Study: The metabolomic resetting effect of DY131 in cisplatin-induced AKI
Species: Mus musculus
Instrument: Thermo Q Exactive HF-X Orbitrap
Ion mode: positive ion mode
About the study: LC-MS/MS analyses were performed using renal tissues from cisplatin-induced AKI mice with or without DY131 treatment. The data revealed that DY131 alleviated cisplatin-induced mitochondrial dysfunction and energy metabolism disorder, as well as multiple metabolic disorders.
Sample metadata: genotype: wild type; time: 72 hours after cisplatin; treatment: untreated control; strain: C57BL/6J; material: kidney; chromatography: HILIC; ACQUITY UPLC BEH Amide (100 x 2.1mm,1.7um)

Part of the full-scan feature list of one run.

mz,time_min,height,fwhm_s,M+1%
388.0,4.75,6.2e4,4,-
215.1,4.75,4.4e4,5,-
193.0,4.77,2.9e5,21,-
146.1,4.77,2.8e5,4,-
199.1,4.77,2.0e5,6,-
259.1,4.77,1.6e5,5,-
219.1,4.77,1.1e5,9,-
252.2,4.77,1.1e5,6,-
320.1,4.77,9.8e4,4,-
275.0,4.77,7.7e4,4,-
163.1,4.77,7.6e4,7,-
316.0,4.77,7.5e4,4,-
517.1,4.77,4.5e4,6,-
589.2,4.78,2.6e5,4,-
229.2,4.78,2.3e5,6,-
271.1,4.81,1.6e5,4,-
176.1,4.93,2.6e5,6,-
84.1,4.93,1.9e5,5,-
199.1,4.95,3.3e5,7,-
306.1,4.95,2.1e5,5,-
162.1,4.96,9.5e4,7,-
80.0,4.96,4.5e4,5,-
84.1,4.99,1.9e5,9,-
98.1,4.99,1.6e5,5,-
255.1,4.99,1.2e5,6,-
271.1,4.99,1.1e5,7,-
298.1,4.99,9.0e4,6,-
226.1,4.99,8.3e4,11,-
124.0,4.99,6.5e4,6,-
157.1,4.99,5.4e4,18,-
112.1,5.01,3.1e5,36,-
201.0,5.01,6.9e4,19,-
288.2,5.01,6.7e4,6,-
253.1,5.01,5.1e4,6,-
82.1,5.01,4.5e4,10,-
179.0,5.04,2.0e5,3,-
239.1,5.04,1.2e5,5,-
231.1,5.04,1.1e5,5,-
177.1,5.04,1.1e5,6,-
210.1,5.04,8.9e4,10,-
131.1,5.06,1.2e5,13,-
323.0,5.06,8.4e4,18,-
200.1,5.06,7.3e4,5,-
180.0,5.06,6.6e4,15,-
195.0,5.06,6.4e4,17,-
256.2,5.06,5.7e4,7,-
297.0,5.06,3.8e4,9,-
85.1,5.07,1.0e5,12,-
194.1,5.07,4.7e4,15,-
217.1,5.09,1.3e5,6,-
125.1,5.09,8.1e4,16,-
256.3,5.09,4.7e4,14,-
237.1,5.09,3.6e4,8,-
100.1,5.10,2.7e5,31,-
97.1,5.10,1.1e5,19,-
307.0,5.10,1.0e5,6,-
291.1,5.10,9.6e4,7,-
339.0,5.10,8.8e4,15,-
269.1,5.10,7.8e4,9,-
268.1,5.10,7.6e4,7,-
115.1,5.10,6.7e4,9,-
229.1,5.10,6.1e4,12,-
242.1,5.10,4.4e4,5,-
70.1,5.10,2.6e4,11,-
198.1,5.10,2.5e4,5,-
189.1,5.12,3.1e5,5,-
160.0,5.12,1.4e5,5,-
346.2,5.12,3.7e4,4,-
212.1,5.13,9.1e4,10,-
350.2,5.13,9.0e4,5,-
194.2,5.13,4.2e4,7,-
285.1,5.13,3.9e4,10,-
311.0,5.13,3.3e4,7,-
215.1,5.15,2.2e5,6,-
289.1,5.15,1.5e5,4,31
270.1,5.15,1.2e5,6,-
185.0,5.15,1.2e5,17,-
216.1,5.15,1.1e5,10,-
232.0,5.15,9.2e4,6,-
274.1,5.15,8.5e4,7,-
248.0,5.15,6.2e4,4,-
213.1,5.15,5.7e4,7,-
288.2,5.15,4.6e4,7,-
318.0,5.15,2.7e4,5,-
370.1,5.16,6.5e4,4,-
175.0,5.16,4.9e4,15,-
227.1,5.16,4.3e4,16,-
322.1,5.16,2.4e4,4,-
101.1,5.18,1.5e5,35,-
98.1,5.18,6.6e4,8,-
281.0,5.18,6.5e4,6,-
124.1,5.18,5.3e4,11,-
245.1,5.18,2.8e4,7,-
208.2,5.20,1.9e5,28,-
236.1,5.20,6.0e4,11,-
359.1,5.20,4.5e4,6,-
82.1,5.20,4.3e4,7,-
142.1,5.20,3.6e4,5,-
153.1,5.21,1.6e5,7,-
205.1,5.21,1.6e5,5,-
407.1,5.21,5.5e4,4,-
116.1,5.23,2.5e5,11,-
279.0,5.23,1.6e5,4,-
244.1,5.23,1.6e5,3,-
320.1,5.23,1.4e5,6,-
263.1,5.23,1.3e5,4,-
391.1,5.23,1.1e5,3,-
225.0,5.23,9.4e4,18,-
304.1,5.23,9.0e4,4,-
286.1,5.23,6.6e4,4,-
80.0,5.23,5.1e4,14,-
241.2,5.23,3.3e4,7,-
237.1,5.24,1.4e5,8,-
176.2,5.26,2.1e5,5,-
287.0,5.27,1.1e5,6,-
395.0,5.29,3.0e5,5,-
1001.1,5.29,2.9e5,4,-
753.1,5.29,2.7e5,5,-
330.0,5.29,2.6e5,12,-
688.6,5.29,1.9e5,4,-
230.0,5.29,1.5e5,6,-
200.1,5.29,1.3e5,6,-
1020.1,5.29,1.3e5,4,-
361.1,5.29,7.1e4,11,-
154.0,5.30,3.5e5,4,-
270.0,5.30,3.1e5,8,-
175.1,5.30,2.3e5,4,-
149.0,5.30,1.5e5,5,-
171.1,5.30,1.4e5,49,-
94.1,5.30,1.0e5,7,-
316.0,5.30,8.7e4,9,-
92.4,5.30,5.5e4,6,-
298.1,5.32,1.1e5,11,-
314.0,5.32,7.1e4,10,-
269.2,5.33,2.2e5,5,-
433.2,5.33,2.1e5,4,-
387.0,5.33,1.8e5,8,34
773.1,5.33,1.3e5,7,-
125.1,5.33,8.4e4,14,-
288.2,5.33,3.9e4,5,-
414.0,5.35,3.1e5,10,-
274.1,5.35,7.2e4,6,-
523.0,5.35,6.4e4,4,-
310.1,5.36,1.9e5,5,-
124.1,5.36,1.0e5,5,-
304.1,5.36,6.6e4,5,-
214.1,5.38,1.1e5,15,-
227.1,5.38,1.0e5,7,-
115.1,5.38,6.0e4,5,-
286.1,5.38,3.7e4,5,-
111.1,5.39,3.0e5,10,-
122.1,5.39,2.5e5,17,-
383.1,5.39,2.2e5,4,-
344.0,5.39,2.0e5,6,-
159.1,5.39,1.9e5,6,-
318.2,5.39,1.6e5,4,-
279.0,5.39,1.6e5,7,-
161.1,5.39,1.5e5,4,-
320.1,5.39,1.5e5,6,-
209.1,5.39,1.1e5,15,-
469.0,5.39,6.4e4,5,-
186.1,5.39,6.3e4,3,-
173.1,5.39,4.7e4,6,-
391.1,5.41,2.7e5,6,-
309.1,5.41,2.5e5,5,-
213.1,5.41,2.0e5,11,-
243.1,5.41,2.0e5,5,-
228.1,5.41,1.6e5,4,-
407.1,5.41,1.3e5,6,-
242.1,5.41,1.1e5,12,-
170.1,5.41,1.1e5,6,-
195.1,5.41,1.1e5,11,-
390.1,5.41,8.7e4,4,-
146.1,5.41,8.2e4,11,-
291.1,5.41,8.1e4,8,-
359.1,5.41,7.3e4,7,-
344.2,5.41,6.9e4,9,-
282.1,5.41,5.4e4,5,-
332.1,5.41,5.0e4,9,-
110.1,5.41,4.5e4,6,-
166.1,5.42,2.8e5,6,-
293.2,5.42,1.6e5,6,-
261.1,5.42,1.3e5,6,-
147.0,5.44,3.1e5,6,-
241.1,5.44,2.6e5,4,-
95.1,5.44,1.5e5,6,-
246.1,5.44,1.0e5,5,-
109.1,5.44,4.2e4,15,-
203.3,5.46,2.8e5,3,-
226.1,5.46,2.5e5,6,-
303.1,5.46,8.6e4,10,-
307.0,5.46,5.3e4,12,-
319.2,5.46,5.1e4,6,-
208.2,5.47,1.9e5,9,-
223.0,5.47,8.2e4,16,-
256.3,5.47,4.8e4,9,-
277.1,5.49,3.4e5,7,-
96.0,5.49,2.5e5,15,-
155.1,5.49,1.6e5,19,-
299.1,5.49,7.9e4,8,-
199.1,5.49,4.9e4,13,-
288.3,5.49,3.7e4,8,-
188.1,5.50,3.0e5,11,-
84.1,5.50,2.9e5,5,-
128.1,5.50,2.3e5,14,-
83.1,5.50,1.3e5,42,-
98.1,5.50,1.1e5,10,-
361.1,5.50,9.6e4,6,-
75.1,5.50,9.6e4,6,-
202.1,5.50,4.4e4,6,-
157.1,5.52,2.7e5,4,-
255.1,5.52,2.5e5,3,-
314.9,5.52,2.0e5,5,-
87.1,5.52,1.1e5,5,-
285.1,5.52,9.8e4,5,-
339.0,5.53,1.3e5,4,-
242.1,5.55,1.3e5,5,-
387.9,5.56,3.3e5,3,-
290.0,5.56,3.1e5,5,-
294.9,5.56,2.7e5,10,-
280.9,5.58,2.0e5,5,-
184.9,5.59,1.6e5,5,-
378.8,5.59,1.3e5,5,-
282.9,5.59,1.3e5,4,-
486.8,5.61,3.5e5,5,-
570.8,5.61,3.2e5,5,-
201.9,5.61,2.9e5,6,-
167.0,5.61,2.8e5,5,-
826.8,5.61,2.8e5,4,-
112.9,5.61,2.6e5,7,-
316.9,5.61,2.5e5,6,-
318.9,5.61,1.9e5,5,-
136.5,5.61,1.8e5,5,-
768.7,5.61,1.5e5,5,-
220.9,5.61,1.3e5,5,-
123.9,5.61,1.2e5,5,-
233.9,5.61,1.1e5,5,-
82.0,5.61,7.4e4,5,-
392.9,5.62,3.2e5,7,-
218.9,5.62,2.9e5,9,-
488.8,5.62,1.7e5,5,-
278.9,5.62,1.2e5,8,-
806.7,5.62,1.2e5,5,-
388.9,5.62,1.1e5,5,-
376.9,5.62,7.2e4,7,-
330.8,5.64,2.1e5,8,-
274.9,5.64,1.5e5,7,-
608.7,5.64,1.4e5,6,-
706.7,5.64,9.5e4,5,-
140.0,5.65,1.5e5,11,-
284.1,5.67,1.2e5,5,-
256.3,5.67,3.9e4,3,-
160.9,5.69,2.5e5,10,-
133.1,5.69,1.6e5,4,-
246.1,5.69,1.4e5,4,-
161.1,5.69,7.9e4,3,-
167.1,5.70,1.5e5,9,-
250.2,5.70,4.1e4,7,-
214.1,5.70,3.9e4,18,-
162.9,5.70,3.2e4,9,-
185.0,5.70,3.1e4,5,-
255.2,5.70,1.6e4,9,-
285.2,5.72,2.4e5,3,-
191.1,5.72,1.7e5,3,-
211.1,5.72,1.3e5,12,-
215.1,5.72,1.2e5,8,-
244.2,5.72,6.0e4,7,-
166.1,5.72,5.1e4,6,-
226.2,5.72,4.6e4,6,-
323.1,5.72,2.0e4,7,-
70.1,5.72,1.5e4,12,-
309.1,5.73,7.2e4,3,-
279.1,5.73,5.9e4,7,-
277.1,5.73,2.7e4,5,-
78.9,5.73,1.6e4,25,-
218.1,5.75,1.0e5,4,-
229.1,5.75,8.3e4,3,-
213.1,5.75,2.9e4,6,-
265.1,5.75,1.7e4,9,-
289.2,5.76,2.8e5,4,12
204.1,5.76,2.7e5,10,-
99.1,5.76,2.5e5,28,-
208.2,5.76,1.9e5,12,-
89.1,5.76,7.0e4,31,-
536.2,5.76,2.0e4,26,-
87.1,5.78,1.8e5,14,-
253.1,5.78,2.1e4,4,-
308.2,5.78,1.6e4,21,-
229.2,5.80,2.2e5,7,-
283.1,5.80,1.7e5,4,-
317.1,5.80,3.8e4,4,-
243.1,5.80,2.6e4,5,-
138.1,5.80,2.5e4,7,-
197.1,5.81,3.1e5,6,-
217.1,5.81,2.4e5,4,-
225.2,5.81,6.7e4,9,-
207.1,5.81,6.0e4,5,-
303.2,5.81,5.8e4,4,-
241.1,5.81,3.2e4,27,-
186.1,5.83,2.9e5,3,-
177.1,5.83,1.7e5,5,-
306.0,5.83,4.0e4,4,-
270.1,5.83,3.6e4,4,-
166.1,5.84,1.4e5,6,-
196.1,5.84,5.4e4,7,-
234.1,5.84,4.4e4,10,-
236.1,5.84,4.1e4,14,-
252.1,5.84,2.8e4,4,-
159.2,5.86,1.0e5,3,-
175.0,5.86,3.5e4,14,-
179.0,5.86,3.3e4,10,-
84.1,5.88,3.3e5,6,-
169.3,5.88,2.6e5,4,-
257.1,5.88,8.6e4,6,-
168.2,5.88,6.7e4,4,-
319.1,5.88,1.6e4,8,-
228.1,5.89,2.3e5,5,-
146.1,5.89,1.9e5,7,-
113.1,5.89,7.6e4,26,-
199.0,5.89,5.1e4,29,-
457.2,5.89,3.2e4,7,-
107.1,5.89,2.0e4,21,-
200.1,5.91,2.6e5,5,-
117.1,5.91,2.3e5,5,-
267.1,5.91,1.2e5,6,-
100.1,5.92,1.7e5,28,-
132.9,5.92,1.0e5,4,-
256.2,5.92,8.2e4,10,-
274.2,5.92,4.1e4,11,-
295.1,5.92,3.6e4,3,-
172.1,5.92,2.9e4,15,-
327.2,5.92,1.8e4,9,-
186.1,5.94,3.3e5,6,-
207.1,5.94,2.8e5,4,-
97.1,5.94,2.3e5,10,-
206.1,5.94,1.0e5,30,-
213.1,5.94,7.1e4,9,-
237.2,5.94,6.0e4,23,-
354.2,5.94,2.3e4,5,-
252.1,5.94,1.8e4,4,-
75.1,5.94,1.7e4,14,-
179.1,5.94,1.7e4,9,-
241.2,5.95,5.1e4,15,-
209.2,5.95,3.9e4,26,-
141.1,5.97,2.2e5,27,-
288.2,5.97,4.8e4,16,-
292.2,5.97,2.8e4,5,-
258.1,5.97,1.6e4,6,-
124.1,5.99,8.4e4,16,-
88.1,5.99,7.8e4,19,-
343.2,5.99,2.6e4,8,-
219.1,5.99,1.9e4,8,-
289.2,5.99,1.7e4,9,-
242.1,6.00,1.6e5,7,-
168.1,6.00,5.5e4,15,-
335.1,6.00,3.5e4,4,-
238.2,6.00,1.7e4,19,-
70.1,6.00,1.2e4,9,-
87.1,6.02,2.6e5,13,-
101.1,6.02,1.6e5,28,-
226.2,6.02,8.4e4,23,-
152.1,6.02,6.7e4,24,-
194.2,6.02,5.3e4,24,-
142.1,6.02,3.5e4,21,-
212.1,6.02,2.8e4,16,-
630.4,6.02,2.2e4,4,-
419.3,6.02,2.0e4,26,-
128.1,6.03,2.6e5,28,-
182.0,6.03,1.0e5,27,-
301.1,6.03,9.6e4,7,19
98.1,6.03,7.5e4,27,-
164.1,6.03,7.2e4,20,-
250.1,6.03,2.2e4,7,-
322.2,6.03,1.4e4,13,-
257.1,6.05,1.0e5,3,-
273.1,6.05,1.0e5,5,-
203.1,6.05,5.9e4,7,-
190.1,6.05,5.6e4,6,-
236.1,6.05,5.5e4,8,-
312.1,6.05,4.5e4,5,-
310.1,6.05,3.4e4,21,-
158.1,6.05,2.1e4,9,-
135.1,6.05,1.3e4,7,-
360.2,6.07,2.6e5,3,-
92.0,6.07,2.5e5,4,-
208.2,6.07,2.2e5,16,-
248.1,6.07,1.8e5,4,-
223.0,6.07,1.4e5,7,-
337.1,6.07,1.1e5,4,-
218.1,6.07,1.0e5,4,-
157.1,6.07,8.8e4,25,-
315.2,6.07,8.2e4,4,-
159.1,6.07,4.2e4,10,-
402.1,6.07,4.1e4,7,-
151.1,6.07,4.0e4,6,-
304.1,6.07,2.7e4,16,-
259.1,6.07,2.7e4,17,-
310.2,6.07,2.5e4,16,-
296.1,6.07,2.1e4,13,-
280.2,6.07,1.7e4,12,-
